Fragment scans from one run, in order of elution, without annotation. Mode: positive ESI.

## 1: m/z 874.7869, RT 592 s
74.099 151; 100.113 18; 184.073 18; 594.459 8; 646.479 9; 759.578 16; 786.601 25; 787.602 131; 871.900 8; 874.779 1000

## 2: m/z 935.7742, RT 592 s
59.064 35; 184.072 10; 823.680 12; 834.606 15; 850.694 105; 875.625 19; 899.650 12; 899.685 21; 918.842 17; 935.778 1000

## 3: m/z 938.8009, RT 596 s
74.098 19; 88.114 74; 603.536 16; 617.507 14; 625.528 9; 627.534 118; 851.676 13; 865.701 13; 921.748 150; 938.801 1000

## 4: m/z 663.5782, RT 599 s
102.131 69; 369.331 130; 369.354 752; 495.267 763; 551.316 289; 551.343 213; 562.396 107; 576.417 54; 576.433 109; 607.386 1000

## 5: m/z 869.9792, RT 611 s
184.076 162; 524.492 22; 548.500 23; 578.507 23; 598.591 191; 768.582 135; 782.533 164; 782.545 68; 782.582 1000; 852.711 114

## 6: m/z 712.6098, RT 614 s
147.115 19; 149.130 21; 175.147 21; 243.212 23; 247.241 23; 259.247 22; 273.259 23; 367.333 231; 369.351 1000; 712.605 444

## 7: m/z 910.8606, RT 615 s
589.518 1000; 603.533 216; 611.502 140; 612.606 135; 613.519 179; 623.504 230; 630.618 229; 828.710 276; 892.845 586; 893.757 293

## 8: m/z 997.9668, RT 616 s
88.114 240; 116.145 1000; 117.148 129; 184.075 103; 601.531 56; 630.622 94; 827.689 35; 827.720 35; 854.715 50; 892.849 57

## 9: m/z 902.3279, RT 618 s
578.523 355; 579.523 795; 580.530 572; 597.863 422; 601.514 215; 602.519 365; 603.527 249; 613.891 234; 628.526 190; 902.319 1000

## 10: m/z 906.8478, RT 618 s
60.084 6; 74.098 36; 75.102 7; 102.129 301; 184.072 6; 603.534 8; 888.890 6; 903.896 7; 906.844 1000

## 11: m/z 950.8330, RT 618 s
575.503 170; 601.520 972; 603.537 241; 604.539 263; 605.544 253; 629.544 87; 651.533 937; 653.549 748; 677.553 160; 933.790 1000

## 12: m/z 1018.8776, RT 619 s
88.113 145; 576.510 146; 577.506 84; 854.715 64; 881.751 52; 958.723 34; 1001.662 55; 1001.707 214; 1001.727 62; 1018.879 1000

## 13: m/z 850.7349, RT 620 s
550.492 381; 551.497 512; 552.507 461; 553.510 455; 575.504 273; 576.507 876; 577.510 1000; 578.522 153; 579.525 179; 605.542 172

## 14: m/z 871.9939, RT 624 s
250.252 94; 252.274 125; 369.356 132; 572.576 1000; 573.482 154; 574.590 211; 598.485 110; 598.587 174; 784.599 117; 854.836 306

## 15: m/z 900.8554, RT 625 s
263.237 71; 339.290 74; 577.518 182; 599.501 407; 601.516 1000; 603.531 934; 605.545 146; 627.533 232; 865.764 106; 883.772 663

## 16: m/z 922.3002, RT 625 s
577.519 38; 601.511 18; 614.899 20; 615.899 36; 616.903 44; 617.904 27; 625.524 13; 905.733 10; 905.775 22; 922.301 1000

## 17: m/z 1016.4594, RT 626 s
116.143 646; 369.351 740; 370.362 266; 519.442 189; 601.511 204; 915.356 223; 931.766 1000; 956.731 571; 999.824 175; 1016.449 471

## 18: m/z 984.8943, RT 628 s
74.098 8; 88.113 40; 100.113 5; 102.128 155; 883.759 5; 967.837 9; 984.887 1000

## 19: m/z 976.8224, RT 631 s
116.143 451; 117.147 126; 118.087 14; 551.508 24; 577.511 16; 631.562 96; 647.508 13; 675.534 15; 679.558 19; 976.829 1000

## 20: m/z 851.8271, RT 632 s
239.236 16; 549.486 24; 550.490 45; 551.502 406; 552.505 647; 577.518 627; 578.521 1000; 605.549 15; 606.552 39; 834.760 30

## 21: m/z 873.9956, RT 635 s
573.486 212; 574.492 255; 574.591 810; 575.496 433; 576.502 1000; 599.504 279; 600.507 892; 758.574 307; 786.592 751; 856.753 404

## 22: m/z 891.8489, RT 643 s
577.519 132; 578.521 225; 590.521 206; 591.534 458; 592.538 1000; 593.549 132; 594.555 278; 603.534 258; 604.538 589; 618.555 346

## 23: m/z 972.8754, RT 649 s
88.114 29; 116.144 148; 591.436 17; 673.610 15; 674.617 15; 675.626 20; 847.542 18; 857.737 197; 871.768 65; 972.880 1000

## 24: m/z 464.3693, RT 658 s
74.098 890; 88.112 94; 102.127 41; 116.143 41; 343.019 37; 381.239 42; 429.368 147; 447.112 130; 447.341 39; 464.376 1000

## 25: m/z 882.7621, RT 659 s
496.441 89; 552.503 167; 553.511 190; 579.532 228; 580.536 897; 581.539 928; 607.563 185; 608.568 743; 609.571 1000; 665.631 95

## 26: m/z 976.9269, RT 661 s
88.113 110; 100.114 5; 976.919 1000

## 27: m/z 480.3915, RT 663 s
74.100 29; 88.114 847; 89.117 306; 90.116 25; 177.089 29; 339.282 46; 339.294 69; 445.373 82; 463.382 90; 480.396 1000

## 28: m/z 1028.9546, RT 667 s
88.115 35; 100.114 23; 717.677 22; 746.739 23; 775.572 9; 869.796 15; 967.872 27; 998.773 28; 1011.906 91; 1028.944 1000

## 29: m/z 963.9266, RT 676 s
577.509 431; 605.539 590; 606.544 365; 662.613 479; 663.620 909; 664.625 1000; 665.630 415; 666.636 394; 689.633 359; 690.638 427

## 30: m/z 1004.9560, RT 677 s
59.060 10; 74.094 9; 88.113 76; 100.115 20; 969.942 41; 969.975 10; 986.972 31; 987.813 42; 1001.657 21; 1004.957 1000

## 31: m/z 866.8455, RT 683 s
523.466 16; 537.523 31; 551.503 62; 565.555 126; 579.533 1000; 593.587 774; 621.616 78; 649.648 63; 806.586 15; 849.827 76

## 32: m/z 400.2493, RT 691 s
74.099 43; 88.113 1000; 102.129 24; 271.155 69; 341.175 15; 382.319 40; 383.160 26; 383.206 13; 383.276 77; 400.249 426

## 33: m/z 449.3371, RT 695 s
59.063 451; 88.114 49; 102.128 26; 366.209 39; 389.253 21; 414.291 28; 432.206 22; 432.322 20; 432.357 19; 449.340 1000

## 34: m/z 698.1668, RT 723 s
369.351 11; 498.148 14; 521.138 98; 594.168 153; 638.153 1000; 656.165 84

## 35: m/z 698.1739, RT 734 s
498.151 20; 521.139 120; 550.179 12; 579.144 16; 594.170 192; 638.158 1000; 656.170 93; 698.179 568

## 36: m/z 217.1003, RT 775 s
98.976 1000; 115.964 99; 116.144 751; 155.068 131; 157.133 113; 158.012 977; 173.081 194; 175.985 236; 200.095 95; 200.126 89

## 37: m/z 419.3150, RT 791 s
71.087 127; 85.103 87; 88.114 97; 127.149 86; 149.023 680; 275.162 141; 293.174 73; 384.324 69; 402.343 171; 419.315 1000

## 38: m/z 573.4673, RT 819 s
59.063 194; 88.114 29; 133.091 19; 261.115 36; 372.233 17; 437.209 43; 513.156 16; 522.293 30; 556.443 25; 573.466 1000

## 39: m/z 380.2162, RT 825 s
88.114 332; 89.061 108; 102.128 1000; 133.086 119; 195.122 662; 251.047 108; 279.092 587; 338.966 108; 363.309 571; 380.217 979

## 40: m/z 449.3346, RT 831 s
59.063 417; 88.113 17; 102.128 12; 348.196 5; 350.344 20; 366.210 10; 368.336 14; 386.358 7; 431.312 6; 449.340 1000

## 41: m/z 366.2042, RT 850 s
88.113 590; 201.046 100; 223.107 40; 257.212 18; 279.093 1000; 282.179 16; 324.193 19; 331.257 57; 349.284 17; 366.199 385

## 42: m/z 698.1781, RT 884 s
498.151 21; 521.140 109; 550.179 14; 579.142 14; 594.168 193; 638.158 1000; 656.169 96; 698.179 552

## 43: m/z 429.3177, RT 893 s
88.113 52; 89.117 9; 102.129 28; 103.131 12; 165.091 146; 177.087 6; 205.123 11; 371.159 11; 383.330 104; 429.319 1000

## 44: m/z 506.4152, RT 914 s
74.098 22; 88.113 217; 102.128 12; 116.144 1000; 506.418 489

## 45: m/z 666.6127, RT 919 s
147.116 15; 161.132 15; 243.211 18; 287.270 19; 311.296 17; 369.352 1000; 551.505 36; 631.538 58; 649.542 34; 666.617 604

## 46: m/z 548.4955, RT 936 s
88.113 32; 107.050 152; 149.059 404; 163.111 55; 167.071 204; 205.121 34; 219.175 37; 419.352 862; 475.414 1000; 531.476 161

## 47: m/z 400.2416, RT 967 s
74.098 38; 88.078 14; 88.113 1000; 102.130 18; 271.153 61; 341.180 15; 382.320 22; 383.228 21; 383.280 77; 383.344 18

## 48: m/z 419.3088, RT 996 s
71.088 195; 85.102 116; 88.114 130; 127.148 139; 149.023 1000; 275.164 204; 293.174 149; 358.955 100; 384.329 100; 402.341 126

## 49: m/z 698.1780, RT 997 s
498.150 24; 521.141 117; 550.179 15; 594.167 189; 612.171 11; 638.158 1000; 656.173 90; 662.139 13; 698.179 495

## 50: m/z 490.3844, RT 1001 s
83.088 37; 88.114 84; 100.114 562; 102.131 21; 149.022 20; 391.291 28; 407.227 21; 455.338 29; 473.310 24; 490.389 1000

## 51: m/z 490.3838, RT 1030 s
83.088 40; 88.113 77; 100.113 521; 149.021 21; 391.287 30; 395.227 23; 403.266 18; 455.334 22; 455.372 17; 490.388 1000

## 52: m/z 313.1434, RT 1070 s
88.112 36; 91.055 734; 149.023 1000; 164.922 49; 170.126 40; 205.086 195; 269.035 43; 296.193 58; 296.217 42; 313.146 669

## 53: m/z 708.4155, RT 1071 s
88.113 197; 534.767 47; 590.707 83; 593.508 64; 646.793 33; 648.143 120; 648.179 125; 667.239 51; 672.722 25; 708.418 1000

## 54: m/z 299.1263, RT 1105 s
96.952 141; 130.938 741; 153.014 122; 187.001 1000; 198.108 99; 240.133 102; 243.061 400; 257.971 114; 282.130 104; 299.124 667

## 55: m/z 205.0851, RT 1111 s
84.997 831; 103.006 724; 118.088 1000; 127.956 659; 145.016 588; 169.967 931; 170.088 490; 186.995 771; 187.992 464; 188.094 747

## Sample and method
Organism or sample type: Homo sapiens
Study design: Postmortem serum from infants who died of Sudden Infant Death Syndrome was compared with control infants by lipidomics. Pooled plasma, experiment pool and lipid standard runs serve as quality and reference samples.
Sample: material: postmortem serum; method: positive mode; clinical group: Sudden Infant Death Syndrome
Project: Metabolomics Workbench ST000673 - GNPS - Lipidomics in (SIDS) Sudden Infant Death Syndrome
